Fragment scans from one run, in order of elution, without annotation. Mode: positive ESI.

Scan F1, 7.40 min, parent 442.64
287.41: 29
329.46: 39
333.46: 34
347.49: 50
357.49: 29
375.48: 31
375.52: 69
379.51: 29
389.55: 38
393.51: 47
393.54: 65
407.54: 40
407.57: 100
425.57: 42
425.60: 63
442.64: 28

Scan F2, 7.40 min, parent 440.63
285.39: 38
299.42: 35
313.42: 36
327.45: 41
331.45: 45
345.48: 65
363.50: 45
373.50: 66
377.53: 48
387.53: 38
391.53: 88
405.56: 100
405.59: 47
408.57: 39
423.59: 91
440.63: 63
440.67: 15

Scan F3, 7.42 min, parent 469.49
81.11: 79
91.11: 10
139.17: 19
140.18: 17
141.19: 67
153.21: 19
173.54: 17
183.25: 15
221.17: 100
222.18: 11
359.47: 9
375.52: 11
391.53: 9
403.41: 12
403.54: 12
420.55: 10
435.60: 19
451.46: 35
452.61: 9
452.65: 11
453.62: 11
469.49: 78

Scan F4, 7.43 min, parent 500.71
173.54: 38
373.46: 19
373.50: 46
387.53: 45
391.53: 37
405.52: 40
405.56: 50
419.55: 38
419.59: 42
433.58: 91
447.61: 44
447.64: 40
451.57: 42
451.61: 86
465.60: 47
465.64: 100
465.67: 53
466.64: 44
483.67: 51
484.67: 35
500.71: 21

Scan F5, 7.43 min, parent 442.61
329.46: 42
333.46: 34
347.46: 40
347.49: 58
361.52: 31
365.49: 42
375.48: 34
375.52: 63
379.52: 37
389.55: 42
393.51: 68
393.54: 62
407.54: 77
407.57: 100
425.57: 66
425.60: 72

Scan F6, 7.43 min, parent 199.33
61.09: 7
67.12: 10
71.12: 11
79.13: 19
81.15: 11
93.16: 27
95.18: 16
97.16: 31
105.17: 19
115.09: 3
119.20: 41
121.22: 100
123.20: 41
135.25: 18
139.25: 26
145.25: 32
163.27: 40
181.30: 43

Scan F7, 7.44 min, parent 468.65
81.11: 82
139.17: 18
141.19: 63
173.54: 18
183.25: 21
221.17: 100
359.47: 19
373.50: 20
373.53: 16
391.53: 21
401.52: 21
401.56: 23
415.59: 16
419.55: 33
419.59: 20
433.58: 35
433.62: 44
451.46: 45
451.61: 35
451.64: 26
468.65: 24
468.69: 17

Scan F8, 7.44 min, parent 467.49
81.11: 77
91.11: 15
139.17: 25
140.18: 17
141.19: 73
153.21: 16
183.25: 16
219.17: 100
220.18: 10
297.41: 10
373.50: 10
401.41: 11
433.58: 18
435.61: 12
449.46: 36
450.63: 13
451.61: 15
467.49: 72
467.62: 14
467.66: 12
467.70: 11
467.74: 15

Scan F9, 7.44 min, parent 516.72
343.46: 39
361.49: 45
389.51: 53
403.54: 54
407.54: 40
421.57: 68
431.56: 47
431.60: 41
435.60: 60
449.59: 91
449.63: 44
450.59: 45
463.62: 55
463.66: 47
467.62: 67
468.62: 44
481.65: 100
481.68: 69
482.65: 65
499.68: 46
500.68: 31
516.81: 37

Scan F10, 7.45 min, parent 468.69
81.11: 70
139.17: 18
140.18: 15
141.19: 66
183.25: 18
221.17: 100
373.50: 19
373.53: 18
391.53: 20
401.52: 14
401.56: 20
403.41: 14
415.59: 17
419.55: 25
419.59: 20
433.58: 29
433.62: 33
451.46: 50
451.61: 27
451.64: 23
468.65: 16
468.69: 15

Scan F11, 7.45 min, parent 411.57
271.40: 42
273.38: 56
301.41: 49
315.44: 44
317.45: 56
331.48: 46
333.46: 50
345.48: 54
359.51: 48
361.49: 46
363.50: 50
377.53: 100
380.51: 56
394.54: 49
395.53: 51
395.56: 92
411.67: 63

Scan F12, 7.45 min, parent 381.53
231.29: 28
231.33: 48
245.36: 63
289.39: 62
289.43: 46
305.44: 60
307.42: 50
317.42: 48
317.45: 47
321.45: 49
333.46: 51
335.45: 83
349.47: 84
349.51: 81
352.49: 67
367.50: 100
367.54: 68

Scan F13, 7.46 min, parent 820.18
124.93: 8
139.18: 9
141.82: 8
168.23: 8
173.54: 100
173.55: 21
181.23: 9
202.91: 8
229.14: 9
252.37: 11
308.53: 21
316.19: 10
337.46: 10
363.51: 10
373.50: 9
421.48: 10
623.56: 10
692.57: 11
707.43: 10
783.62: 9
786.05: 12
820.20: 33

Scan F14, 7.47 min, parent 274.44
107.19: 4
111.15: 10
119.20: 6
133.23: 8
143.23: 3
147.23: 5
151.26: 8
161.26: 33
165.25: 3
171.25: 4
179.28: 85
189.28: 29
197.31: 10
207.31: 56
225.34: 100
239.37: 3

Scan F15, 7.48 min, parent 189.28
55.07: 7
55.11: 52
69.14: 25
83.17: 100
91.14: 17
105.17: 15
111.19: 34
119.20: 18
139.21: 20
143.23: 14
146.83: 5
146.84: 6
146.85: 4
146.86: 4
147.23: 14
157.24: 17
161.26: 44
189.24: 7
189.28: 60
189.29: 18
189.30: 24
189.31: 34

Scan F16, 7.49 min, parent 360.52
177.27: 36
205.29: 38
233.31: 43
251.34: 34
265.37: 63
275.40: 36
283.40: 50
293.39: 48
297.43: 34
307.46: 42
311.42: 76
324.65: 86
325.45: 62
325.49: 34
342.68: 48
360.57: 100
360.61: 82
360.70: 82

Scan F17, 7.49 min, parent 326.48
189.28: 49
203.31: 45
217.30: 38
231.33: 35
235.29: 14
249.36: 64
263.39: 35
266.37: 42
267.39: 36
277.38: 57
291.41: 44
294.39: 35
294.43: 42
295.41: 42
309.44: 83
326.54: 100
326.59: 51

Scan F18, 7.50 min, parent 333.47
157.26: 11
171.29: 12
213.30: 13
240.33: 16
255.37: 40
256.35: 12
259.37: 13
273.39: 89
283.39: 25
288.41: 14
301.42: 100
315.47: 11
333.48: 42
333.51: 13
333.55: 36
333.59: 13

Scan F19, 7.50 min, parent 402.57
247.34: 22
261.37: 15
265.37: 19
275.36: 28
279.40: 15
289.39: 15
293.39: 20
307.42: 37
321.42: 16
325.45: 30
335.44: 31
339.48: 20
353.47: 39
367.50: 44
367.54: 21
385.53: 25
402.66: 100

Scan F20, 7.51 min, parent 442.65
315.44: 29
329.46: 36
333.46: 29
347.46: 33
347.49: 43
361.49: 28
361.52: 28
375.48: 33
375.52: 61
389.55: 36
393.51: 44
393.54: 58
407.54: 39
407.57: 100
425.57: 37
425.60: 59
442.70: 12

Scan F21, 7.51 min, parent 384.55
117.21: 67
247.34: 57
261.37: 52
275.36: 52
289.39: 73
289.43: 60
307.42: 70
317.45: 52
321.45: 61
335.44: 81
349.47: 71
349.51: 78
352.49: 55
367.50: 100
367.54: 75
367.63: 62

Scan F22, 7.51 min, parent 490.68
345.44: 39
363.47: 52
363.50: 48
377.50: 43
377.53: 46
395.53: 60
405.56: 64
409.55: 45
423.55: 82
423.58: 88
437.61: 45
441.58: 58
441.61: 44
455.61: 68
455.64: 90
459.63: 43
473.66: 25
490.70: 34
490.73: 48
490.77: 100

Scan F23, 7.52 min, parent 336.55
203.31: 5
217.30: 7
217.34: 5
231.33: 7
245.36: 6
259.35: 5
259.39: 6
260.46: 6
277.38: 5
304.49: 27
305.40: 5
319.47: 8
336.48: 6
336.51: 5
336.55: 100
336.59: 8

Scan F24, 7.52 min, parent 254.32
107.19: 3
135.21: 3
150.20: 5
162.18: 22
163.24: 2
173.54: 2
180.21: 13
194.24: 2
195.30: 2
198.24: 100
198.28: 7
212.27: 16
236.45: 3
240.29: 31
254.32: 35
254.39: 4
254.44: 6
254.46: 2
254.48: 2

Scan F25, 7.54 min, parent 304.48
111.15: 19
131.22: 16
135.18: 11
159.24: 19
177.27: 40
187.26: 17
191.30: 36
195.29: 31
209.32: 39
219.32: 36
237.35: 60
245.36: 20
251.38: 100
269.40: 38
304.46: 25
304.49: 33
304.53: 97

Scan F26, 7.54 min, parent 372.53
217.30: 50
231.33: 42
245.32: 46
249.36: 50
263.35: 55
277.38: 86
277.42: 43
295.41: 71
305.40: 59
305.44: 60
309.44: 49
323.43: 100
337.46: 81
337.50: 66
355.49: 89
372.62: 59

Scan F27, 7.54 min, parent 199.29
55.07: 6
74.17: 8
79.13: 8
93.16: 11
97.16: 20
107.19: 4
111.19: 5
115.09: 2
121.18: 8
121.22: 10
123.20: 4
125.18: 12
139.21: 100
149.21: 5
163.27: 3
167.24: 78
181.30: 7
199.38: 4

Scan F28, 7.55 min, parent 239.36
85.11: 100
86.12: 43
95.18: 23
96.18: 22
97.16: 27
98.17: 22
107.19: 28
108.20: 33
125.22: 42
126.22: 66
137.23: 32
138.24: 53
162.26: 31
164.24: 30
180.29: 54
198.32: 25
204.31: 26
222.34: 59

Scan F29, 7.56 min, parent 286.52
69.14: 4
95.18: 3
109.21: 11
114.24: 91
135.21: 3
154.28: 44
167.24: 3
172.30: 100
173.54: 6
195.26: 3
212.30: 3
223.28: 3
237.35: 3
251.38: 3
269.41: 3
286.50: 3
286.52: 14

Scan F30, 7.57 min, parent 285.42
69.10: 21
95.18: 38
105.17: 38
119.20: 44
123.20: 40
147.23: 53
151.23: 42
165.25: 65
175.25: 61
179.25: 39
189.28: 45
193.28: 100
207.31: 96
221.30: 46
225.34: 59
235.33: 47
253.36: 66

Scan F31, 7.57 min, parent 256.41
69.10: 6
85.11: 24
95.18: 19
107.19: 17
109.21: 18
121.18: 20
123.17: 6
125.22: 25
137.23: 38
139.21: 100
161.26: 20
165.22: 19
173.54: 38
179.28: 38
181.27: 16
193.24: 11
196.33: 34
209.27: 8
221.34: 45
239.36: 72
256.46: 92

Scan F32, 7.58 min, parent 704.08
109.17: 2
114.24: 1
167.24: 1
173.54: 5
173.55: 7
190.31: 12
191.32: 1
209.29: 1
220.35: 9
237.31: 1
248.37: 6
353.49: 1
559.74: 1
573.77: 1
577.73: 1
615.98: 17
616.98: 7
619.78: 2
686.98: 2
687.91: 2
704.02: 5
704.08: 100

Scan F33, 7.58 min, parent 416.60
102.16: 43
243.34: 33
261.37: 34
275.40: 32
289.39: 45
303.42: 33
307.42: 38
321.45: 71
331.45: 33
335.48: 34
339.48: 42
349.47: 80
353.51: 36
367.50: 73
381.53: 100
399.56: 63
416.68: 76

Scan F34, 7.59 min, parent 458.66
319.40: 22
333.43: 50
347.49: 47
351.46: 44
365.49: 69
365.52: 55
375.52: 57
379.51: 55
393.51: 69
393.54: 90
407.57: 53
411.54: 69
411.57: 77
425.57: 89
425.60: 100
443.59: 46
443.63: 44

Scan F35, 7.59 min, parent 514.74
387.53: 36
401.56: 44
405.52: 39
415.55: 39
419.55: 46
419.59: 52
429.58: 41
433.58: 38
447.57: 56
447.61: 77
448.61: 37
461.64: 53
465.60: 86
465.64: 62
466.60: 37
479.63: 74
479.67: 100
479.70: 38
480.67: 49
497.66: 43
497.69: 49
514.74: 29

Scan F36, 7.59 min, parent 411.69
98.19: 1
115.15: 1
173.54: 1
244.45: 2
271.40: 2
299.42: 2
317.45: 2
335.48: 2
345.48: 3
349.51: 2
363.50: 2
375.64: 4
377.50: 1
377.53: 4
380.51: 2
393.67: 31
394.67: 6
395.53: 2
395.56: 4
411.69: 100

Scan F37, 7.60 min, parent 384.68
117.21: 100
175.31: 45
233.41: 17
247.34: 17
275.36: 16
289.39: 20
289.43: 16
307.42: 23
317.45: 18
335.44: 26
349.47: 20
349.51: 29
367.50: 22
367.54: 25
367.63: 75
368.64: 17

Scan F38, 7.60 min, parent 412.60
285.39: 6
299.42: 6
303.42: 7
317.45: 11
335.48: 7
345.48: 11
349.51: 6
359.51: 6
363.47: 7
363.50: 14
377.53: 18
380.51: 7
394.67: 27
395.53: 8
395.56: 15
412.57: 7
412.61: 7
412.70: 100

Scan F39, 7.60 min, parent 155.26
55.07: 3
55.11: 6
67.12: 18
69.14: 6
71.12: 7
73.01: 5
73.15: 8
79.13: 5
81.15: 6
91.04: 6
95.14: 13
95.18: 38
97.16: 100
113.21: 53
114.08: 4
114.20: 41
123.17: 3
132.11: 3
155.22: 5
155.24: 6
155.26: 14
155.31: 14

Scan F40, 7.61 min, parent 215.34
69.14: 45
71.12: 10
95.18: 19
97.16: 52
101.20: 39
109.17: 6
109.21: 5
113.21: 20
119.20: 14
123.20: 7
129.22: 100
137.23: 17
147.23: 4
155.26: 63
165.25: 11
197.31: 15

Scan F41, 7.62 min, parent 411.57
98.19: 2
115.15: 2
173.54: 2
245.36: 2
273.38: 2
299.42: 2
317.45: 3
333.46: 3
345.48: 3
349.51: 2
363.50: 4
375.64: 4
377.53: 6
380.51: 2
393.67: 30
394.67: 2
395.53: 3
395.56: 5
411.57: 2
411.69: 100

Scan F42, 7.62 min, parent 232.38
55.07: 5
69.14: 22
93.16: 12
94.17: 19
95.18: 18
97.16: 39
101.20: 33
106.07: 3
113.21: 15
129.22: 100
137.23: 10
139.21: 22
140.22: 74
150.10: 4
155.26: 89
167.24: 10
168.24: 39
197.31: 34
215.34: 35

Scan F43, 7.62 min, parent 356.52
162.25: 34
194.31: 30
219.32: 28
222.33: 52
247.34: 33
254.39: 72
261.37: 40
265.37: 27
279.40: 54
293.43: 29
296.44: 100
307.42: 56
321.45: 47
324.47: 50
339.48: 58
356.52: 32

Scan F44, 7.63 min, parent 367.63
117.21: 100
175.31: 36
201.29: 29
215.32: 30
229.35: 32
245.36: 31
271.40: 30
273.38: 34
289.39: 34
289.43: 39
291.41: 30
319.43: 31
327.40: 16
333.46: 45
336.48: 65
351.49: 65
367.62: 42

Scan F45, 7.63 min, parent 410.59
255.35: 23
273.38: 30
287.41: 31
301.41: 33
315.43: 55
329.46: 24
333.46: 49
343.46: 32
347.49: 32
361.49: 60
375.52: 64
375.55: 37
378.53: 28
379.51: 40
393.54: 89
393.66: 100
410.59: 50

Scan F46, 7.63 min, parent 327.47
161.26: 47
175.25: 58
189.28: 94
193.28: 36
199.27: 36
207.31: 60
217.30: 97
221.34: 38
231.33: 34
235.33: 90
245.32: 43
249.36: 98
267.39: 68
277.38: 51
287.34: 21
295.41: 100
327.40: 31
327.47: 36

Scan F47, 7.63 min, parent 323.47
86.18: 100
91.14: 68
139.21: 38
159.24: 16
189.28: 15
205.29: 21
233.31: 15
233.35: 19
233.40: 59
247.34: 17
247.38: 16
265.37: 20
293.39: 16
294.39: 19
307.54: 17
309.44: 25

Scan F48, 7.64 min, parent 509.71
277.25: 87
397.56: 33
415.55: 43
415.59: 40
429.62: 36
433.58: 33
443.57: 45
443.61: 53
447.61: 47
457.64: 42
460.62: 44
461.60: 65
461.64: 50
475.63: 89
475.67: 100
478.65: 47
492.68: 43
493.66: 96
493.70: 73
509.67: 37
509.71: 51
509.76: 35

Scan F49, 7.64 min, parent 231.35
55.07: 8
79.13: 3
83.17: 5
93.16: 31
95.18: 2
111.19: 23
121.18: 12
139.21: 100
153.24: 4
167.24: 54
171.27: 4
185.26: 3
199.29: 5

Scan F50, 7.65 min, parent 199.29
55.07: 17
55.11: 4
57.09: 16
79.13: 6
83.17: 9
93.16: 25
107.19: 3
111.15: 7
111.19: 27
115.15: 3
121.18: 9
121.22: 4
135.25: 3
139.21: 100
149.21: 3
163.27: 12
167.24: 38
181.30: 7

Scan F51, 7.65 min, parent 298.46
95.18: 22
114.17: 47
125.22: 22
174.25: 59
179.25: 22
189.24: 11
196.33: 47
221.34: 32
238.38: 100
239.33: 22
249.36: 24
263.39: 19
266.40: 41
280.43: 24
281.42: 30
298.46: 50
298.51: 23

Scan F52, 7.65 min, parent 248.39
55.07: 3
83.17: 3
93.16: 20
111.19: 16
115.15: 2
121.18: 9
139.21: 100
153.24: 5
167.24: 90
171.27: 7
185.26: 5
199.29: 33
216.35: 2
248.41: 6
248.45: 2

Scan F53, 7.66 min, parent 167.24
55.07: 62
55.11: 16
79.13: 9
83.13: 7
83.17: 23
85.04: 2
91.14: 7
93.16: 22
95.14: 7
107.19: 15
111.15: 20
111.19: 42
121.18: 9
125.22: 11
139.21: 100
149.24: 7
167.24: 24
167.27: 35

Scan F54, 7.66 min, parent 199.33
55.07: 16
55.11: 5
57.09: 15
79.13: 6
83.17: 9
93.16: 28
95.18: 3
111.15: 8
111.19: 27
115.15: 3
121.18: 10
121.22: 4
135.25: 4
139.21: 100
149.21: 3
163.27: 12
167.24: 39
181.30: 7

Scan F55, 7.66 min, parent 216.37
55.07: 3
57.09: 51
79.13: 9
81.15: 7
93.16: 9
107.19: 16
109.17: 7
121.22: 18
125.22: 8
130.22: 8
135.25: 20
139.21: 8
145.24: 15
163.27: 77
181.30: 100
199.33: 27
216.39: 8

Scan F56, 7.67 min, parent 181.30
55.07: 6
57.09: 100
57.99: 3
79.13: 48
81.15: 23
91.14: 13
93.16: 32
99.06: 4
105.17: 18
107.19: 39
109.17: 33
117.09: 16
119.20: 13
121.18: 17
121.22: 55
123.20: 13
135.25: 27
140.13: 8
145.25: 26
163.27: 81
181.30: 47

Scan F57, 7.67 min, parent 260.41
55.07: 11
58.12: 2
69.14: 11
86.18: 51
87.13: 17
95.18: 3
97.16: 2
100.14: 19
115.15: 100
129.22: 2
146.26: 8
168.27: 27
183.28: 3
200.33: 33
225.37: 9
228.35: 21
260.39: 4
260.46: 3
260.50: 12

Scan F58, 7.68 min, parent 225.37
71.12: 9
81.15: 11
95.18: 14
99.14: 10
105.17: 9
107.19: 34
118.10: 2
119.20: 9
121.22: 11
123.17: 2
123.20: 100
125.22: 14
137.23: 20
147.26: 24
149.24: 28
167.27: 63
189.32: 10
225.37: 28

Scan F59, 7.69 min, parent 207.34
55.07: 3
71.12: 46
85.04: 13
89.15: 18
91.14: 15
95.18: 32
105.17: 24
107.19: 53
119.20: 30
123.20: 60
137.23: 100
147.19: 6
147.23: 22
147.26: 70
149.24: 42
150.17: 10
151.18: 6
178.23: 5
179.24: 28
189.31: 36
207.30: 82
207.34: 31

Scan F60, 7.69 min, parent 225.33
55.07: 4
71.12: 11
81.15: 12
95.18: 19
99.14: 11
107.19: 34
118.10: 3
119.20: 12
123.17: 3
123.20: 100
123.24: 15
125.22: 13
137.23: 23
147.26: 26
149.24: 33
165.25: 14
167.27: 60
193.24: 3
225.37: 43
225.42: 11

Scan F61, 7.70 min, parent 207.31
57.13: 20
71.12: 40
85.04: 6
89.15: 29
95.18: 28
105.17: 24
107.19: 45
119.20: 35
123.20: 62
137.23: 100
147.19: 6
147.23: 27
147.26: 72
149.24: 39
150.17: 8
151.18: 7
163.19: 5
175.21: 5
179.24: 24
189.31: 43
207.30: 69
207.34: 28

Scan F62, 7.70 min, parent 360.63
81.15: 9
95.18: 50
98.16: 8
98.19: 15
102.16: 4
112.22: 11
123.20: 21
140.25: 46
155.26: 28
158.27: 21
172.30: 100
173.31: 7
190.33: 34
324.58: 8
342.60: 18
360.63: 68

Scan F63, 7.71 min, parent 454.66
299.42: 32
327.45: 41
341.48: 42
345.48: 35
359.47: 32
359.50: 60
373.53: 31
377.53: 35
387.53: 67
391.56: 33
401.56: 33
405.52: 40
405.56: 82
419.59: 95
437.58: 46
437.61: 100
454.66: 53

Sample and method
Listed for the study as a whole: Synechococcus, environmental samples
MS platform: Orbitrap ID-X
Sample: method: Orbitrap ID-X, positive mode, MS2; extract: PPL solid-phase extraction
Data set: DOM Interlab-LCMS 2021 - lab13
Tags: DOM, Interlab study
